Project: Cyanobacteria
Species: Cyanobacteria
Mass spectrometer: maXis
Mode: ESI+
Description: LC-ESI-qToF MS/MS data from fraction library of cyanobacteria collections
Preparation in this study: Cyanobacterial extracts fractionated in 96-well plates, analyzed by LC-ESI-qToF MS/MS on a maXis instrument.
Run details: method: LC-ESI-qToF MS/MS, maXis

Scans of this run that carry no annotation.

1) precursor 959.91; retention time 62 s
LARGE: 959.96
SMALL: 960.11,810.62,922.24,886.54,865.65,792.11,829.11,179.02,866.77,562.71,800.64,750.55,761.62,830.24,849.61,928.90,957.97

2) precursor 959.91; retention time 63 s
LARGE: 959.97
SMALL: 812.83,797.68,830.95,959.76,846.64,867.70,896.60,321.45,767.64,773.62

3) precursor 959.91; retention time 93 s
LARGE: 959.97
SMALL: 958.01,957.96,432.83,735.70,864.09,474.38,333.15,342.74,798.07,960.12,665.68,904.28,677.76,822.85,329.38,457.04,805.79,750.80,832.68,904.73,116.24,807.10,772.82

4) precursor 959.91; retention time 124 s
LARGE: 959.96
SMALL: 448.77,853.77,135.06,837.16,899.79,814.73,960.07,712.38,792.01,753.69,790.82,957.08,773.16,791.86,856.20,827.88,833.25,827.17,851.38,872.02,800.63,860.51,871.47,954.63,795.85,811.79,868.10,958.02,922.01

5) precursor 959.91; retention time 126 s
LARGE: 959.96
SMALL: 675.73,957.98,820.55,959.75,585.79,861.27,912.04,323.19,827.84,461.33,708.19,959.82,648.73,822.79,445.91,480.05,881.16,705.40,100.70,695.69,959.70,960.23

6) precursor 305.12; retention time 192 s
LARGE: 305.14,305.23
SMALL: 303.12,180.99,109.11,305.09,127.11,227.00,159.43,264.62,293.04,279.12,145.69,155.11,246.71,214.98,224.94,200.14,280.18,303.19,168.36,187.05,177.13,200.95,216.99,241.00,284.69,54.02,172.09,173.09,224.97,261.97,63.60,246.55,267.04,147.18

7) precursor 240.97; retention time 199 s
LARGE: 162.97,180.98
SMALL: 239.15,164.97,183.17,201.13,210.06,174.06,205.00,183.04,209.07,66.58,129.75,175.59,214.93,164.59,189.07,202.10,170.06,178.13,179.06,200.00,241.17,214.11,223.14,149.01,183.10,207.08,50.44,127.99,45.51,134.98,163.97,182.98,225.19,83.85

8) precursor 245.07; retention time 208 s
LARGE: 245.08,162.97
SMALL: 168.99,203.06,235.58,181.99,227.06,173.97,174.09,225.61,176.01,86.49,101.00,147.12,165.98,203.50,236.12,95.05,149.11,208.98,215.62,225.05,150.11,166.99,195.09,208.59,207.15,134.98,183.15,140.15,182.98,141.14,160.08,229.08,135.06,184.98

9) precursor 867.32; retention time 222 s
LARGE: 453.17,454.17,455.17
SMALL: 437.20,456.17,454.90,275.98,339.05,91.01,397.25,452.67,79.17,450.88,807.76,438.15,671.49,134.91,439.21,452.59,452.71,793.33,418.55,786.71,405.51,329.04,233.92,428.72,450.19,785.68,312.48,765.14,291.03,810.42,237.15,824.35,438.20

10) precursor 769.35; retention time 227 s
LARGE: 437.19,438.20,355.19
SMALL: 266.10,208.15,439.19,156.10,74.75,688.96,274.53,364.90,580.33,287.09,438.27,196.69,356.19,426.80,650.23,199.76,315.96,429.52,700.65,55.84,437.27,357.19,453.16,659.72,671.37,723.05,765.29,676.72

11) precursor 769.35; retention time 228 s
LARGE: 437.19,438.20
SMALL: 355.19,356.19,439.20,699.13,290.52,420.96,294.88,255.17,693.23,355.10,338.18,453.17,110.82,219.71,356.55,357.19,493.83,689.60,266.60,283.18,405.04,684.08,197.13,357.16,633.06,668.46,304.11,698.36,173.60,540.00,740.44,437.78

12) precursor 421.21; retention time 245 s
LARGE: 421.24
SMALL: 288.93,393.90,213.14,327.05,267.14,337.09,324.90,203.82,109.10,319.94,331.21,362.14,128.30,154.08,296.40,346.94,374.21,382.22,214.92,390.25,416.97,198.06,218.93,222.91,322.17,337.17,395.55,128.15,247.15,343.21,169.12,257.49,270.09,334.91,362.21

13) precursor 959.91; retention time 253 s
LARGE: 959.97
SMALL: 885.25,912.22,919.02,864.16,880.86,848.62,879.34,474.69,837.86,337.10,427.26,226.95,311.92,438.19,897.91,353.07,729.83,780.27,851.68,887.96,421.24,888.69,582.78,749.20,175.95,841.63,855.10,873.69,883.29,238.18,243.94,359.21,446.93,572.81,772.83

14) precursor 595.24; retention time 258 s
LARGE: 595.28
SMALL: 425.50,528.86,536.52,409.05,265.88,473.91,499.78,387.16,388.86,114.94,466.86,434.84,471.87,511.21,538.18,422.23,469.21,479.81,498.12,520.15,538.09,446.50,223.14,423.19,521.29,528.51,593.29,308.82,467.82,162.01,486.88,162.97,303.14,400.79,437.22

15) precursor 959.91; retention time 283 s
LARGE: 959.96
SMALL: 226.95,875.66,850.65,864.19,946.81,960.14,891.32,886.64,526.73,899.76,943.33,256.95,919.35,807.28,881.26,924.85,960.26,668.85,806.85,841.25,842.44,849.76,764.28,855.53,892.64,687.86,849.69,861.90,849.92,908.16,889.96,879.18,910.73,882.27,960.06

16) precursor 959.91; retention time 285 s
LARGE: 959.97
SMALL: 876.66,887.87,226.96,883.85,523.96,827.75,480.93,758.90,840.37,872.14,844.25,837.34,893.49,924.16,737.36,305.13,903.70,907.69,606.15,814.75,847.76,255.98,471.75,822.81,897.08,924.71,437.22,811.94,941.63,959.81,668.26,846.65,857.21,908.75,957.59

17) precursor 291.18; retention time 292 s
LARGE: 291.19
SMALL: 178.48,112.00,291.07,285.17,289.12,289.28,190.53,177.01,256.18,160.14,252.06,256.16,137.40,180.57,273.23,156.14,193.13,149.70,233.33,257.20,291.11,122.37,123.70,290.93,164.51,189.72,291.14,95.08,203.76,213.99,229.19,265.36,230.42,271.17,289.20

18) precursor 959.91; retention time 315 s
LARGE: 959.97
SMALL: 957.97,828.33,354.15,717.71,528.85,829.84,845.69,469.33,621.14,884.42,690.83,904.26,906.73,916.71,337.25,411.28,458.17,706.28,833.17,226.96,282.13,793.69,808.78,413.14,758.97,814.19,833.74,872.45,956.68,152.05,651.11,881.41,921.38,487.02,729.18

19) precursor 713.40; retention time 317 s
LARGE: 713.44
SMALL: 319.24,356.91,337.25,578.90,392.85,472.25,158.97,637.77,200.10,531.16,607.53,206.12,366.16,320.89,713.06,407.18,318.23

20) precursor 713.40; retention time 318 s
LARGE: 713.44
SMALL: 274.17,50.86,217.09,648.14,713.54,570.00,119.09,242.94,135.05,318.19,226.96,496.84,711.37,439.15,648.33,263.12,271.10,283.15,375.19,555.84,606.20,625.29,664.81,289.41,318.25,670.77,350.92,490.97,507.12,343.22,526.45,587.87,595.38,653.34,175.95

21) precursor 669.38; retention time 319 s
LARGE: 669.42
SMALL: 667.45,226.95,133.98,657.79,231.13,293.22,209.12,402.99,608.14,382.96,425.98,273.16,351.17,667.38,133.09,398.88,464.88,495.20,666.29,282.91,669.07,221.15,281.07,330.90,545.02,564.28,235.14,424.21,669.33,418.86,588.60,665.43,277.18,437.20,543.85

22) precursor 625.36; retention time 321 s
LARGE: 625.39
SMALL: 625.10,418.90,623.30,98.38,301.17,547.36,623.39,533.65,419.23,348.13,368.12,80.37,214.21,359.21,321.20,512.31,207.10,444.10,365.87,220.94,370.81,487.01,579.16,625.23

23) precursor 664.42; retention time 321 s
LARGE: 133.09,233.18,664.45,243.95,163.11,478.09,165.09,80.80,341.91,376.91,575.32,381.18,538.12,302.86,591.21,172.09,583.16,158.02,389.77,389.17,428.14,570.78,451.61,469.21,305.19,425.10,427.98,465.30,249.93,281.15,647.89

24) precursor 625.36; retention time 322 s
LARGE: 625.39
SMALL: 623.31,622.31,552.28,625.31,186.09,243.12,554.33,542.93,624.98,499.64,513.27,174.31,471.19,426.33,245.10,315.52,506.78,621.47,395.17,419.23,541.49,215.10,284.99,287.14,490.81,273.13,373.17,441.00,528.20,556.09,199.10,318.89,371.16,551.16,238.19

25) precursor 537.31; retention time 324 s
LARGE: 537.34
SMALL: 528.49,537.42,226.95,528.45,233.06,400.86,439.13,307.22,406.00,520.98,462.85,191.12,529.99,453.37,498.45,512.17,451.48,472.31,479.51,519.02,287.15,437.20,442.84,519.99,376.47,387.93,156.07,452.84,488.14,499.08,535.32,199.09,471.14,142.05,373.18

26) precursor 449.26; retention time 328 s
LARGE: 449.29
SMALL: 63.08,300.01,448.88,330.53,337.15,389.11,449.46,111.04,147.10,309.20,347.07,168.05,377.18,139.10,176.28,217.08,419.20,449.17,364.13,420.17,127.03,299.70,435.26,380.88,399.15,446.26,449.05,365.14,447.22

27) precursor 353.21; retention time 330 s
LARGE: 353.23,263.20,319.23,227.13,321.21
SMALL: 320.23,264.20,220.94,303.19,89.50,287.20,139.03,165.09,288.94,199.06,291.24,322.21,94.98,198.51,331.30,206.19,221.02,121.37,151.04,169.15,330.21,163.12,168.03,289.27,122.03,288.91,305.21,145.55,307.66,162.06,277.18

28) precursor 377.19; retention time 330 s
LARGE: 377.21
SMALL: 375.21,343.18,374.25,325.66,251.12,295.19,272.92,377.26,179.34,168.00,195.11,226.37,117.99,330.38,324.88,146.11,227.18,185.02,334.18,153.05,337.24,375.25,337.93

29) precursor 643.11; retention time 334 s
LARGE: 643.14,361.24
SMALL: 527.15,310.47,539.15,584.93,317.22,437.68,536.33,592.31,161.90,519.64,639.79,570.28,578.96,542.81,596.04,596.14,448.08,57.04,363.24,375.24,523.49,409.15,513.07,271.13,226.95,346.27,252.03,523.26,640.37,327.19,643.29,347.17,383.30,641.33

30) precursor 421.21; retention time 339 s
LARGE: 421.24
SMALL: 321.14,362.94,419.18,359.92,403.08,338.14,275.18,392.22,330.07,345.28,343.22,358.85,211.15,341.15,364.87,418.71,207.14,233.15,326.87,355.12,387.55,421.31,223.13,335.15,155.10,241.11,146.98,150.03,323.15,323.24,129.08,210.14,307.18,403.01,405.75
